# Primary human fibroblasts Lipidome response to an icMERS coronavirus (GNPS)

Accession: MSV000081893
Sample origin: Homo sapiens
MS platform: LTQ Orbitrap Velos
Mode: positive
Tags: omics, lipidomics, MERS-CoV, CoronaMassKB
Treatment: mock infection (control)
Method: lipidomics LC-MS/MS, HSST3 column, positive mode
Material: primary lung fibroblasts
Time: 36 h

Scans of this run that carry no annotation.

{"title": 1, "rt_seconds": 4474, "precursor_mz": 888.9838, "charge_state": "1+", "mass_to_charge": [356.3921,566.6796,576.8749,589.5158,592.9270,604.7843,620.9097,622.9052,828.9186,829.7111,843.1843,853.0652,854.2203,855.1116,869.9448,871.0984,872.0972], "height": [328,243,462,259,347,307,243,234,332,269,360,493,983,298,339,6121,10000]}

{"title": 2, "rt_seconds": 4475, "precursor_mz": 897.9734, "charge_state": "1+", "mass_to_charge": [547.6985,561.7342,603.7268,631.8285,645.8728,659.8928,673.9094,687.8856,702.0127,715.9861,730.0321,743.9250,757.9783,772.0577,800.0275,814.0707,828.0996,839.9791,842.1415,871.1609,880.0720,881.0399], "height": [948,840,802,1181,814,1011,846,917,1128,1224,840,784,1146,890,1005,1175,1175,850,1212,1103,10000,1204]}

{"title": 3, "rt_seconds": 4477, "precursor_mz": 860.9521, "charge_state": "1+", "mass_to_charge": [356.3980,815.0084,842.3539,843.1732,844.0133], "height": [362,288,268,2147,10000]}

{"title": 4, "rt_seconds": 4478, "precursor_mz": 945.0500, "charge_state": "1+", "mass_to_charge": [311.3664,606.7135,607.8444,620.8474,660.8630,661.9048,676.8555,885.0779,888.9617,908.9017,910.0398,926.2771,927.1774,928.0997], "height": [242,960,361,283,770,239,759,298,289,253,584,1030,3552,10000]}

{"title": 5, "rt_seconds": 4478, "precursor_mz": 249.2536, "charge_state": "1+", "mass_to_charge": [118.1227,132.1382], "height": [3789,10000]}

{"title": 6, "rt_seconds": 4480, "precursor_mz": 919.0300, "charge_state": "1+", "mass_to_charge": [311.2077,563.7278,565.7490,591.8092,592.7847,634.7225,645.7733,647.4391,662.9011,793.7738,826.9176,844.8208,858.9750,859.7734,860.6831,873.2465,883.3348,884.0823,884.9271,900.3513,901.2642,902.1782], "height": [411,488,358,406,469,798,481,354,686,525,358,431,713,540,643,355,630,771,499,1584,7286,10000]}

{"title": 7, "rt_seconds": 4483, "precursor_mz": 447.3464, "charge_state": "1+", "mass_to_charge": [99.0480,141.1313,149.0047,289.1529,307.1780,429.3943,431.2077], "height": [1223,5444,295,10000,3032,461,807]}

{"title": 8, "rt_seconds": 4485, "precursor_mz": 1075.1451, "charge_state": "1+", "mass_to_charge": [611.6301,689.3763,804.0786,949.0510,950.1051,992.3694,998.0889,1004.2819,1005.2671,1010.2407,1012.3022,1015.0721,1016.0286,1017.2268,1019.1515,1022.2778,1027.9275,1029.0472,1039.1902,1040.3412,1057.2590,1058.2865], "height": [1199,1180,1187,1948,1311,1152,3444,1711,1351,3410,936,996,1242,1164,1705,1941,9415,1309,1468,2240,10000,5417]}

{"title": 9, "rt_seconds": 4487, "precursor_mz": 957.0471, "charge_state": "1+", "mass_to_charge": [632.7447,646.7253,647.8322,662.7894,704.9615,775.0138,831.0487,859.0621,873.1177,896.7511,898.0015,899.1779,901.1041,907.0928,915.2201,921.1974,922.1733,925.0077,925.9631,938.2816,939.1664,940.1598], "height": [473,1623,576,357,482,372,407,1020,426,538,539,1487,739,527,591,1144,4347,1193,352,1293,9972,10000]}

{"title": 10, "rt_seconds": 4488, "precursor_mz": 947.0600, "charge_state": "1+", "mass_to_charge": [356.4389,372.4512,884.1449,886.8275,911.6404,912.2935,927.5618,928.1646,929.2864,930.2146], "height": [393,219,314,389,341,257,203,739,5083,10000]}

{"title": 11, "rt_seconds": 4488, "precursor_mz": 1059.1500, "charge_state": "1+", "mass_to_charge": [94.0323,94.0690,106.8896,187.0108,190.9175,217.1218,256.3228,335.0071,382.9322,501.9118,604.0563,798.8869,798.9877,828.6764,1041.1425], "height": [1931,2032,2443,1712,1891,10000,1889,1788,2075,1957,2220,1713,1600,2339,2955]}

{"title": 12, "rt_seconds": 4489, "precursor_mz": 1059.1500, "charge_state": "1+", "mass_to_charge": [577.7683,774.0647,806.8096,876.8085,891.1459,934.0084,938.8710,985.2600,986.7596,996.5161,999.2474,1003.1605,1004.2684,1006.2949,1017.2798,1020.9003,1023.2950,1024.2858,1029.4977,1041.1951,1042.3021,1043.0303], "height": [554,1082,1110,672,591,1525,618,723,578,621,578,1523,876,1672,559,677,1940,4025,698,8658,10000,682]}
